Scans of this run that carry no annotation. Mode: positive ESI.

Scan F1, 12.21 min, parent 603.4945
**large** 601.482
**medium** 600.468 603.496 585.482 279.234 324.212 586.502 583.467 419.379 587.490
**small** 173.133 584.510 373.308 600.373 137.134 175.153 391.349 417.377 167.090 484.130 515.398 99.060 223.172 156.986 165.127 111.076 232.170 254.954 471.382 91.054 211.133 101.071 271.134 421.397 447.326 558.033

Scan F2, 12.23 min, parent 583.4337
**large** 583.433
**medium** 581.422
**small** 567.470 569.488 521.431 329.253 580.403 164.924 562.491 419.385 527.369 443.386 439.282 189.167 233.154 546.484 311.185 211.088 279.234 265.254 547.491 121.100 203.135 581.302 475.427 565.509 91.053 93.070 295.196 370.301 144.058 468.306 545.492 97.100 111.119 125.061

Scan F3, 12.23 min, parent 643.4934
**large** 643.489 641.474
**medium** 640.466
**small** 626.477 625.485 336.231 628.505 254.963 243.129 610.941 157.000 302.224 365.265 334.212 379.253 162.089 587.520 280.226 333.212 640.409 263.161 527.922 97.078 187.099 195.096 315.199 350.057 477.216 580.432 317.207 152.078 251.202 283.122 311.083 319.108 364.253

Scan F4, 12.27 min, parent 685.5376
**large** 685.534
**medium** 683.514 682.498
**small** 339.287 683.386 117.093 400.254 664.515 249.181 237.231 359.217 382.186 447.421 261.156 665.516 406.325 269.236 303.242 680.455 393.133 621.546 271.252 127.060 186.113 347.110 682.407 197.129 278.191 401.426 331.264 557.424 563.438 609.402 651.565 681.466 383.306

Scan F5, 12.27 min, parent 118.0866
**large** 118.086
**small** 100.038

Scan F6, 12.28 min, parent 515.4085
**large** 319.263 515.403 459.348
**medium** 513.391 320.267 441.334 513.507 209.156 279.224 121.109 263.199 265.213 263.153 442.340 105.070 359.304
**small** 109.100 451.371 512.522 513.247 313.255 512.994 207.173 317.209 319.223 329.241 153.087 305.250 335.216 125.099 142.921 195.175 346.248 385.278 91.052 130.077

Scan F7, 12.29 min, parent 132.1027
**large** 86.096 132.101
**medium** 109.510 117.523
**small** 87.448 123.966

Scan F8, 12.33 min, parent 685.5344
**large** 685.534
**medium** 683.514
**small** 279.232 378.281 406.301 681.535 263.164 682.527 303.232 263.200 360.222 367.906 270.896 683.364 145.102 166.014 112.062 400.343 101.096 307.270 343.227 669.692 114.008 184.083 376.221 332.249 515.366 626.442 347.134 669.510 516.385 646.532

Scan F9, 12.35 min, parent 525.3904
**large** 525.387
**medium** 522.419 523.418 522.592 523.377 302.213
**small** 330.251 125.099 246.157 283.272 320.317 244.080 392.756 232.801 523.548 149.094 301.292 204.111 303.222 151.036 304.229 320.867 301.209 471.375 495.837 133.084 305.237 345.249 495.271 279.228 446.282 522.221 220.177 418.376 435.156 242.160

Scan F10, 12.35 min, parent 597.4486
**large** 597.447
**medium** 595.432
**small** 318.216 291.155 595.384 142.932 346.249 316.202 594.445 231.987 279.232 583.450 173.133 246.049 557.414 191.181 244.135 290.171 133.066 151.037 248.127 257.935 277.215 393.216 288.173 540.263 450.539 173.053 561.459 595.730 87.053 148.043 208.107 223.128 247.133 328.229

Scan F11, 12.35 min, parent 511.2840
**large** 142.937
**medium** 511.283 279.231 319.262 160.947
**small** 509.374 405.089 509.308 225.059 509.593 127.113 153.129 187.119 391.350 273.218 121.097 311.274 448.377 459.356 508.336 509.523 133.057 281.049 451.349 490.432 237.925 441.339 453.337 488.271 489.785 495.156 284.297 508.494 223.172 231.133 492.267

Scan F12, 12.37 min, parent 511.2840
**large** 142.938
**medium** 511.278 319.259
**small** 219.001 97.056 259.224 411.350 189.162 423.337 263.179 508.539 275.195 101.071 180.130 223.167 261.205 428.271 497.431 509.355 160.120 279.230 443.351 211.058 109.102 221.229 361.087 441.324 477.120 489.808 132.097 242.960 283.225 285.243 463.366 413.341 431.355

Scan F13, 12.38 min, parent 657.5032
**large** 657.507
**medium** 655.489
**small** 654.476 101.071 445.365 336.905 545.502 557.422 337.181 262.818 187.118 253.072 137.140 181.155 559.412 105.071 516.430 147.115 279.160 206.157 287.166 331.257 489.360 435.353 640.508 215.038 233.175 205.115 642.484 252.179 377.229 395.146 654.646 207.133 215.179 235.130

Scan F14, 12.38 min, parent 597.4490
**large** 597.448
**medium** 595.430
**small** 581.461 292.167 583.474 221.111 348.263 349.255 595.515 121.106 513.277 345.279 79.064 165.087 319.208 490.357 594.492 188.112 215.142 138.064 178.169 142.935 320.228 386.317 512.285 281.147 353.236 76.037 101.072 166.919 205.197 364.334 541.373 297.034 316.199 575.808

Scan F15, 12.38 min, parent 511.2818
**large** 142.939
**medium** 511.285 160.951 319.266 508.578 509.548
**small** 508.536 201.097 509.346 144.077 239.119 323.139 301.983 161.132 320.266 394.021 160.044 267.238 335.176 153.093 173.097 175.146 297.130 292.216 461.298 228.230 441.319 509.304 367.323 473.295 123.113 341.301 285.266 453.307 459.350 490.408

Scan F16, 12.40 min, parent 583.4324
**large** 583.434
**medium** 581.426
**small** 133.098 473.432 525.355 523.464 580.485 167.104 580.416 257.233 517.365 235.133 233.151 569.492 527.364 297.253 124.116 389.345 483.368 550.463 145.098 473.303 439.691 95.084 517.403 405.906 524.452 111.106 125.061 175.152 251.088 341.238 439.391 173.138 269.242 522.434

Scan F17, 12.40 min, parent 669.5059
**large** 669.506
**medium** 667.491
**small** 362.240 666.475 666.514 163.119 247.167 257.216 361.231 143.070 343.228 451.258 249.144 505.308 141.094 404.363 554.340 194.123 603.475 667.408 365.178 667.731 233.231 334.213 91.055 209.026 403.372 257.001 349.258 631.477 128.117 173.036 623.406 389.290 568.552

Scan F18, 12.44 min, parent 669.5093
**large** 669.506
**medium** 667.487
**small** 666.480 291.157 667.436 289.175 280.234 362.245 191.105 345.241 361.155 474.304 242.198 166.104 149.108 163.114 559.360 171.079 97.066 122.070 651.455 262.167 559.472 574.558 157.128 307.185 344.224 360.230 159.077 280.291 627.154 631.522 101.099 175.137 311.297 377.900

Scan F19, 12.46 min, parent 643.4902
**large** 643.487 641.473
**small** 640.956 641.409 640.505 254.958 627.506 541.390 470.575 628.493 379.156 336.240 604.429 625.488 308.215 82.947 329.251 105.029 100.111 101.071 179.171 187.111 295.042 330.143 475.414 538.289 337.252 423.260 581.661 640.409 193.134 282.694 345.218 393.341 420.119 472.982

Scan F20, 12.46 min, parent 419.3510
**large** 153.055 419.349
**small** 126.063 417.191 265.228 417.368 155.015 215.181 138.054 154.055 152.988 245.081 125.059 243.133 417.255 153.108 417.329

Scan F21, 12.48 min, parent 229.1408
**large** 229.139
**medium** 171.076 215.246
**small** 145.950 200.970

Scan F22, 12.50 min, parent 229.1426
**large** 229.141
**medium** 119.973 148.088
**small** 184.884 134.958 195.095 145.955 189.112 204.099

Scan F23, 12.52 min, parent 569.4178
**large** 569.419
**medium** 567.435
**small** 566.423 191.110 290.189 295.229 177.092 302.221 164.920 207.097 320.186 264.166 178.094 155.113 259.153 248.180 286.226 549.536 401.312 511.339 263.309 328.301 350.270 453.301 439.440 512.380 567.282 139.075 179.106 222.895 280.305 343.272 347.255 161.127 183.066 235.116

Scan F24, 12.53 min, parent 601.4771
**large** 599.466 601.482
**medium** 598.452 585.491 587.500
**small** 489.394 307.260 581.442 305.253 133.021 279.233 346.246 123.117 187.150 490.392 463.393 122.103 187.116 445.256 489.453 250.181 321.252 95.087 315.233 485.297 598.617 598.833 101.071 135.116 189.165 318.240 493.378 584.471 588.495 145.097 251.199

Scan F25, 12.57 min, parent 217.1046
**large** 217.104
**medium** 146.101
**small** 118.086 201.128 174.955 137.107

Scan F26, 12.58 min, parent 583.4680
**large** 583.467
**medium** 581.437
**small** 164.921 145.100 525.357 569.457 189.167 523.453 125.099 231.214 251.164 175.146 147.126 173.129 333.282 363.308 79.057 201.163 223.076 345.237 85.066 236.135 259.246 492.502 580.431 143.036 202.158 491.439 109.071 210.931 297.124 313.276 551.486 235.129 546.434 148.125

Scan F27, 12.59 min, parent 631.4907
**large** 628.499
**medium** 629.506 631.485
**small** 610.488 627.498 525.469 543.478 611.510 617.517 320.229 348.254

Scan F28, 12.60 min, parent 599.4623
**large** 597.451 599.462
**medium** 596.429 489.392
**small** 581.457 585.485 191.105 290.184 95.079 279.235 151.112 119.083 317.206 329.254 151.150 583.475 189.168 218.169 187.151 490.392 503.440 293.221 556.186 247.129 289.174 149.994 275.166 276.197 345.284 537.873 191.189 276.131 419.182 597.192 129.066 188.111

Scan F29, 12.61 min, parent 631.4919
**large** 628.499
**medium** 629.504 631.491
**small** 627.488 610.496 525.472 611.502 613.514 149.096

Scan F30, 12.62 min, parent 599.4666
**large** 599.463 597.447
**medium** 596.432
**small** 489.397 204.103 585.485 425.335 123.120 209.153 584.472 324.228 199.153 583.476 108.115 157.104 277.212 346.250 489.340 307.265 318.219 578.025 181.126 536.477 561.488 290.111 131.082 596.198 225.165 383.334 597.601 165.137 390.354 404.286 536.326 583.433 233.146

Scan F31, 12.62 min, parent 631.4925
**large** 628.499
**medium** 629.507 631.491
**small** 627.493 525.458 628.422 611.502 543.474

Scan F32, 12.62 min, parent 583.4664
**large** 583.466 581.446
**medium** 580.440 275.159
**small** 581.329 569.481 580.499 581.531 189.166 387.295 403.353 523.458 123.118 276.148 581.906 581.029 267.065 331.260 131.089 273.145 580.384 217.038 277.226 317.255 541.459 231.176 545.511 189.129 273.218 460.357 219.097 399.334 531.452 237.220 419.311 119.085

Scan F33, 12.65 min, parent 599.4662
**large** 599.463 597.446
**medium** 596.437
**small** 583.469 585.503 389.345 292.200 145.103 318.211 157.105 597.364 200.109 489.387 249.151 279.238 319.226 584.460 586.456 101.055 137.090 321.141 556.661 189.115 320.241 324.200 119.087 178.103 179.142 529.350 403.342 581.440 267.134 500.444 95.040 166.095 290.194

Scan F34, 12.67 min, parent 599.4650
**large** 599.466 597.450
**small** 585.491 596.444 489.386 318.209 307.268 189.162 543.579 90.979 417.373 279.238 215.184 318.230 277.182 596.397 239.095 597.341 129.074 346.246 277.213 121.103 431.380 135.118 319.222 189.124 303.224 583.474 390.196 203.147 255.212 584.492 227.091 349.306 542.359 76.000

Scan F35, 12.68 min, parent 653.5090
**large** 653.509 651.498
**medium** 650.489
**small** 264.845 346.248 651.430 121.107 307.256 381.251 241.757 613.352 649.478 642.969 373.265 443.394 604.396 348.215 373.340 557.418 285.233 317.216 394.255 495.405 337.266 589.492 101.071 206.124 103.941 418.232 638.510 316.237 331.248 347.260 142.942 199.051 291.156

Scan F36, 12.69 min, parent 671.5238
**large** 671.520 669.504
**medium** 668.497
**small** 263.165 347.267 291.155 319.234 669.351 346.249 100.111 364.263 575.006 667.490 217.109 311.306 345.238 362.241 368.226 149.016 589.548 207.137 249.134 541.416 669.272 206.946 393.256 189.124 151.112 197.111 417.387 651.514

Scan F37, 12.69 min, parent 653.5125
**large** 651.494 653.514
**medium** 650.486
**small** 150.841 264.851 636.498 173.135 343.224 282.856 242.862 633.493 275.161 110.035 374.280 200.131 328.227 635.439 247.178 439.377 289.175 543.483 591.215 610.380 142.942 179.103 318.222 330.250 376.281 607.393 650.578 135.118 161.095 190.010 439.333 485.436 607.469

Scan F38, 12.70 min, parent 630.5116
**large** 627.494
**medium** 628.499
**small** 630.511 609.486 610.490 626.479

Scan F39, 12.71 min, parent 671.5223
**large** 671.518 669.504
**medium** 668.498
**small** 669.419 347.253 319.227 668.545 625.484 101.071 345.231 362.242 668.064 263.163 669.369 249.140 344.715 259.089 152.048 172.003 293.169 181.114 363.254 203.160 641.552 199.150 263.141 348.258 366.138 379.351 121.094 224.139 304.227 151.074 249.165 257.115 669.197

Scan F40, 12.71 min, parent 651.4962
**large** 651.494 649.478
**medium** 648.523 648.477
**small** 635.508 649.393 244.229 349.263 648.427 238.933 634.505 346.248 347.238 550.439 485.387 497.402 101.072 647.519 199.150 319.225 330.257 473.360 220.155 318.901 321.288 536.371 649.775 303.186 461.423 589.515 648.159 315.223 327.153 548.387 207.138 549.402

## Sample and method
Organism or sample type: Mus musculus
MS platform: maXis
Preparation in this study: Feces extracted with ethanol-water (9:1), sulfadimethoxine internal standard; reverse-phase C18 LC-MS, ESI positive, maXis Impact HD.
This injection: health: NASH, obesity, ABX; material: feces; treatment: high-fat diet; antibiotics: ampicillin, vancomycin, neomycin, metronidazole; time: 6 months; strain: C57Bl/6; extract: ethanol-water (9:1); method: reverse phase C18, ESI positive, maXis Impact HD
Title: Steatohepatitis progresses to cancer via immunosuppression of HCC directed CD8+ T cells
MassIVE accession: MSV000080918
